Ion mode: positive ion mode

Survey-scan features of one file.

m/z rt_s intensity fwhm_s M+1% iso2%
256.954 277 3.9e3 8 - -
272.936 278 9.2e3 7 - -
218.151 278 6.4e3 73 - -
250.177 278 1.1e4 7 - -
761.590 279 3.2e3 17 - -
273.955 280 3.6e3 3 - -
257.975 280 3.6e3 5 - -
98.961 280 3.3e3 28 - -
279.092 280 1.1e4 8 20 -
301.075 280 5.2e3 53 - -
231.907 281 7.3e3 5 - -
169.045 281 3.2e3 105 - -
282.903 281 3.8e3 13 - -
255.945 282 1.5e4 56 - -
271.188 282 1.2e4 3 - -
257.979 282 3.9e3 3 - -
56.966 282 3.3e3 122 - -
184.002 283 1.5e4 116 - -
225.195 283 1.8e4 3 - -
223.063 283 3.8e3 3 - -
292.153 284 2.4e4 3 16 -
603.536 284 3.3e3 12 - -
130.966 285 2.9e4 106 5 -
237.002 285 5.3e3 2 - -
282.903 285 4.0e3 3 - -
158.027 285 2.7e4 218 - -
176.554 285 4.2e3 46 - -
255.010 285 3.6e3 29 - -
156.041 286 1.0e4 124 17 -
165.046 286 6.4e3 123 - -
236.999 286 5.8e3 24 - -
167.549 286 4.5e3 38 - -
359.290 287 5.5e3 2 - -
257.975 287 3.7e3 4 - -
206.190 287 3.8e3 2 - -
82.014 287 6.3e3 125 - -
219.899 287 3.7e3 33 - -
229.139 288 3.9e3 23 - -
278.027 288 3.4e3 21 - -
282.903 288 4.1e3 7 - -
261.110 288 3.5e3 6 - -
97.992 289 4.5e4 107 - -
128.951 289 1.4e4 124 - -
126.990 289 4.7e3 9 - -
355.260 290 1.4e4 2 - -
272.936 290 9.0e3 8 - -
373.274 290 4.9e3 2 - -
353.156 290 3.5e3 2 - -
273.955 290 3.5e3 8 - -
110.008 290 1.6e4 124 - -
309.131 292 7.8e3 2 - -
365.278 292 3.6e3 2 - -
112.978 292 1.3e4 166 - -
177.951 294 4.6e3 21 - -
350.141 294 3.9e3 3 - -
299.182 294 3.6e4 2 14 -
171.138 294 3.6e3 2 - -
414.299 294 1.7e4 2 26 -
290.945 295 4.3e3 122 - -
301.283 295 3.3e3 2 - -
230.246 295 3.0e4 3 16 -
257.975 295 3.6e3 6 - -
230.249 296 2.9e4 2 16 -
318.298 296 3.5e3 2 - -
123.040 296 1.3e4 166 - -
272.933 296 8.7e3 8 - -
126.995 297 4.7e3 4 - -
282.907 297 4.1e3 4 - -
168.024 297 4.0e3 123 - -
231.904 298 5.9e3 4 - -
616.176 299 4.6e3 4 43 -
245.077 299 6.7e3 3 - -
385.306 299 5.8e3 3 - -
149.023 299 3.6e3 1 - -
279.095 301 4.5e4 1 - -
298.044 301 3.9e4 1 - -
198.940 301 1.7e4 1 - -
101.950 301 1.1e4 72 - -
316.932 301 9.3e3 1 - -
151.034 301 7.9e3 121 - -
319.195 301 7.0e3 2 - -
273.956 301 6.2e3 4 - -
100.111 301 5.4e3 1 - -
259.991 301 4.5e3 2 - -
77.038 301 4.0e3 2 - -
200.938 301 3.3e3 2 - -
214.090 301 5.1e4 233 - -
167.012 301 1.7e4 123 - -
273.951 301 3.4e3 4 - -
158.961 301 1.2e4 119 - -
254.246 301 3.3e3 2 - -
272.257 302 4.4e3 3 - -
168.022 302 3.7e3 3 - -
260.238 302 3.7e3 3 - -
239.966 303 9.3e3 124 - -
134.117 303 5.7e3 123 - -
215.092 303 5.5e3 51 - -
200.236 304 1.1e4 2 16 -
73.532 304 4.5e3 178 - -
282.903 304 4.4e3 4 - -
229.139 304 3.9e3 10 - -
288.287 305 9.9e3 2 - -
443.232 305 4.0e3 3 33 -
215.158 306 1.9e4 2 - -
491.228 306 1.4e4 2 25 57
535.205 306 7.9e3 2 28 101
318.105 306 7.2e3 3 22 53
176.555 307 3.6e3 19 - -
231.907 308 6.4e3 2 - -
272.936 309 8.9e3 5 - -
254.246 309 6.6e3 3 - -
214.251 309 7.3e3 2 - -
348.988 310 7.6e3 3 - -
177.953 310 4.3e3 19 - -
327.007 310 3.9e3 4 - -
251.000 310 3.8e3 4 - -
350.986 310 8.1e3 3 - -
329.006 310 4.1e3 4 - -
229.139 310 4.0e3 5 - -
282.903 310 3.9e3 6 - -
788.614 310 3.3e3 8 - -
301.071 311 3.3e3 3 - -
256.299 312 7.4e3 2 - -
289.104 312 3.8e3 3 - -
231.250 313 4.2e3 3 - -
228.267 313 6.2e3 3 - -
257.979 313 3.5e3 7 - -
229.139 314 4.0e3 3 - -
301.072 315 3.6e3 2 - -
231.907 315 6.3e3 6 - -
98.961 316 4.9e3 37 - -
255.945 316 1.3e4 18 - -
237.002 316 5.0e3 4 - -
238.216 317 6.4e3 3 - -
839.459 317 3.4e3 3 - -
603.533 317 4.6e3 45 - -
256.954 317 3.8e3 70 - -
236.999 318 4.9e3 5 - -
174.128 319 6.6e3 3 - -
281.267 319 4.5e3 2 - -
298.275 319 3.8e3 2 - -
387.323 320 5.7e4 2 18 3
125.087 320 3.4e3 4 - -
324.238 320 4.3e3 3 - -
209.190 320 3.5e3 5 22 -
219.899 320 3.3e3 4 - -
324.234 321 4.0e3 3 - -
237.002 323 5.2e3 2 - -
627.533 323 5.1e3 73 - -
236.999 324 4.9e3 29 - -
437.193 325 2.2e4 3 23 5
415.209 325 7.7e3 3 29 -
453.165 325 6.9e3 3 23 -
514.316 325 3.4e3 3 33 -
460.267 325 1.9e4 2 24 -
429.368 326 2.5e4 2 23 -
346.198 326 2.1e4 3 19 -
268.264 326 5.2e3 3 - -
370.350 326 3.3e3 4 - -
362.172 327 3.4e3 2 - -
459.465 327 1.0e4 2 - -
159.075 327 3.5e3 2 - -
307.129 327 3.2e3 3 - -
325.139 327 3.7e3 3 - -
369.350 328 1.1e4 23 - -
229.139 328 4.4e3 22 - -
168.028 328 3.6e3 3 - -
395.325 329 4.3e3 3 - -
337.234 329 5.5e3 3 - -
302.305 330 3.9e4 3 17 -
468.304 330 3.5e3 2 - -
293.209 330 7.0e3 5 - -
218.151 330 5.1e3 3 - -
272.933 330 8.3e3 34 - -
627.529 330 5.0e3 4 - -
88.952 331 2.2e4 2 - -
316.055 331 1.5e4 2 - -
188.919 331 1.4e4 2 - -
318.876 331 1.3e4 1 - -
280.095 331 9.7e3 2 - -
231.907 331 9.2e3 21 - -
77.038 331 5.6e3 1 - -
273.953 331 5.3e3 29 - -
100.111 331 4.9e3 1 - -
216.951 331 3.5e3 30 - -
255.942 331 1.4e4 4 - -
539.210 331 1.4e4 2 25 -
282.903 331 4.6e3 46 - -
318.301 331 3.1e4 3 - -
258.278 332 4.3e3 3 - -
357.276 332 1.2e4 3 22 -
61.008 332 7.8e3 175 - -
272.200 333 6.8e3 3 - -
459.377 333 7.6e3 3 28 -
177.952 333 3.5e3 16 - -
218.151 334 5.0e3 26 - -
401.370 335 4.4e3 3 - -
455.384 335 1.0e4 2 26 -
125.083 335 3.5e3 10 - -
255.945 336 1.2e4 3 - -
382.316 337 1.7e4 3 17 -
175.132 337 7.3e3 3 - -
321.131 337 3.2e3 3 - -
103.074 337 3.2e3 2 - -
468.308 337 3.8e4 2 20 4
253.629 337 8.5e3 3 23 -
104.106 338 9.1e3 3 - -
263.198 339 1.0e4 3 - -
167.548 339 4.4e3 110 - -
627.534 339 5.1e3 25 - -
350.254 340 5.6e3 5 - -
125.082 340 3.8e3 11 - -
255.942 340 1.2e4 2 - -
384.294 341 3.9e3 3 20 -
255.945 341 1.2e4 4 - -
228.267 341 6.7e3 3 - -
125.087 341 3.9e3 3 - -
241.178 342 3.3e3 3 - -
322.270 343 1.2e4 2 19 -
252.266 343 5.0e3 3 - -
264.268 343 4.2e3 3 - -
300.289 343 2.5e4 2 17 4
289.139 344 2.0e4 2 16 -
176.554 344 4.2e3 57 - -
441.205 345 3.5e3 4 - -
229.139 345 4.0e3 11 - -
625.246 345 3.9e3 3 28 -
370.354 345 4.5e3 19 - -
788.608 345 3.5e3 4 - -
354.288 346 4.1e3 2 - -
788.615 346 3.5e3 36 - -
217.104 346 3.2e3 3 - -
452.275 346 7.1e3 3 24 -
374.319 346 3.7e3 2 - -
231.907 347 6.1e3 14 - -
242.282 347 4.1e3 3 - -
81.520 348 2.4e4 177 - -
516.305 348 4.9e3 5 - -
354.282 348 3.7e3 14 - -
266.638 348 1.5e4 5 25 -
578.276 348 3.4e3 4 - -
478.290 348 5.1e3 6 31 -
372.310 349 4.4e3 3 19 -
304.299 349 1.3e4 2 19 -
502.291 349 1.1e4 4 - -
258.278 349 1.0e4 3 20 -
255.945 350 1.2e4 22 - -
255.193 350 1.2e4 3 - -
482.318 350 4.2e3 3 - -
482.327 350 4.4e3 3 - -
299.219 351 3.9e4 3 14 3
256.299 351 6.3e3 3 - -
321.262 351 4.7e3 3 - -
125.085 351 3.7e3 2 - -
511.157 352 2.1e4 3 25 5
527.131 352 1.3e4 3 25 12
343.243 352 7.2e3 3 - -
528.129 352 3.2e3 3 48 -
302.304 352 7.1e3 3 24 -
478.291 353 4.1e3 2 - -
415.352 353 1.3e4 3 23 -
301.074 353 4.2e3 61 - -
344.314 353 4.4e3 2 21 -
520.341 354 3.7e4 3 29 6
361.272 354 4.3e3 8 - -
520.336 354 4.1e4 3 26 5
279.647 354 1.1e4 2 - -
542.320 354 3.8e3 3 28 -
217.104 355 3.5e3 4 - -
544.337 355 1.1e4 3 30 -
272.936 355 7.6e3 5 - -
291.646 355 4.5e3 3 34 -
236.999 356 4.5e3 9 - -
229.142 356 3.8e3 3 - -
369.351 356 1.9e4 70 - -
147.035 357 3.7e3 28 - -
256.954 357 3.5e3 4 - -
260.638 357 1.1e4 3 38 -
504.306 358 4.8e3 8 - -
399.769 358 4.8e3 19 - -
526.289 358 9.6e3 3 22 -
568.340 359 1.6e4 3 30 -
303.647 359 5.3e3 3 33 -
125.082 359 3.9e3 4 - -
478.293 360 3.9e4 3 23 5
473.196 360 5.2e3 3 24 -
500.273 360 3.6e3 3 - -
337.274 360 3.3e3 4 26 -
502.293 360 4.2e4 3 24 -
457.398 360 1.0e4 3 27 -
497.197 360 4.8e3 3 - -
330.128 360 7.1e3 4 - -
361.273 360 3.9e3 4 - -
298.044 361 3.0e4 2 - -
231.908 361 9.8e3 12 - -
319.197 361 8.2e3 2 - -
100.111 361 5.0e3 1 - -
77.037 361 3.4e3 1 - -
259.993 361 3.3e3 1 - -
81.520 361 2.4e4 177 - -
603.290 361 9.9e3 4 - -
659.246 361 6.6e3 4 - -
643.278 361 5.8e3 5 37 36
542.321 361 5.4e4 2 23 -
520.575 361 3.2e4 2 - -
604.292 361 2.7e4 3 26 -
291.646 361 2.6e4 3 35 -
321.623 361 1.3e4 3 - -
271.660 361 1.2e4 2 39 -
566.321 361 1.0e4 3 - -
621.284 361 8.7e3 3 26 -
327.077 361 5.5e3 3 18 -
628.291 361 4.6e3 3 - -
539.311 361 3.5e3 2 64 -
313.635 362 4.9e3 3 26 -
354.286 362 3.3e3 6 - -
436.282 363 8.3e3 3 - -
272.936 364 7.9e3 7 - -
126.990 364 4.4e3 17 - -
330.336 365 1.0e4 3 21 -
272.933 365 7.5e3 13 - -
256.954 365 3.5e3 7 - -
282.903 365 4.1e3 15 - -
478.289 366 4.8e3 3 - -
266.247 366 3.4e3 3 - -
761.590 366 4.9e3 6 32 -
218.151 366 4.4e3 6 - -
424.279 367 8.5e3 3 - -
370.354 367 5.1e3 53 - -
788.614 367 4.4e3 18 - -
235.169 367 8.6e3 3 - -
185.114 367 7.5e3 36 - -
236.999 367 4.4e3 7 - -
508.340 368 8.6e3 3 22 -
125.087 368 4.2e3 4 - -
454.291 369 1.8e4 3 21 -
313.273 369 1.5e4 3 18 -
255.942 369 1.0e4 3 - -
246.623 369 5.0e3 3 - -
476.275 369 3.5e3 2 - -
570.355 369 3.3e3 3 - -
546.353 369 3.2e3 3 33 -
462.298 370 1.7e4 3 22 -
496.567 370 2.3e4 2 - -
580.291 370 2.2e4 3 26 7
240.099 370 7.5e3 3 - -
268.660 370 5.7e3 3 - -
301.634 370 4.3e3 3 45 -
664.464 370 3.2e3 4 - -
104.106 370 5.7e4 3 6 -
309.625 370 1.3e4 3 32 -
597.281 370 7.0e3 3 37 -
564.319 370 3.8e3 3 - -
534.290 370 3.6e3 3 - -
259.631 372 5.4e3 5 - -
231.910 373 5.0e3 2 - -
237.002 373 4.1e3 7 - -
332.329 373 4.1e3 3 29 -
218.151 374 4.1e3 6 - -
502.289 374 4.1e3 5 - -
184.002 374 1.1e4 6 - -
504.307 374 6.7e3 3 25 -
125.084 374 4.8e3 22 - -
229.139 374 4.1e3 7 - -
303.231 375 6.9e3 3 23 -
236.999 375 3.9e3 31 - -
255.945 375 1.0e4 5 - -
801.492 375 3.3e3 3 51 -
796.538 375 1.5e4 3 38 11
167.551 375 3.3e3 3 - -
546.353 376 3.9e4 3 26 -
757.467 376 1.6e4 3 - -
292.653 376 1.0e4 3 34 -
568.339 376 3.9e3 3 36 -
269.210 376 5.1e4 2 13 -
291.253 376 1.1e4 3 - -
713.442 377 3.4e4 3 31 9
357.260 377 1.5e4 3 18 -
255.628 377 1.1e4 2 - -
714.442 377 1.1e4 3 28 -
335.279 377 8.5e3 3 - -
336.310 377 8.2e3 2 24 -
490.227 377 6.2e3 3 - -
538.244 377 6.1e3 2 36 -
691.463 377 5.3e3 3 - -
729.414 377 3.7e3 3 - -
555.236 377 3.6e3 2 - -
246.623 377 4.8e4 3 24 -
476.274 377 4.6e4 3 18 -
436.282 377 4.1e4 3 20 3
492.240 377 2.9e4 2 18 -
449.198 377 2.2e4 3 19 -
454.509 377 1.9e4 2 - -
477.273 377 9.0e3 2 - -
282.277 377 4.3e3 3 - -
472.215 377 3.5e3 4 - -
433.232 377 3.4e3 3 - -
259.147 377 5.0e3 3 - -
692.494 377 4.7e3 3 36 -
494.290 378 3.4e4 2 47 -
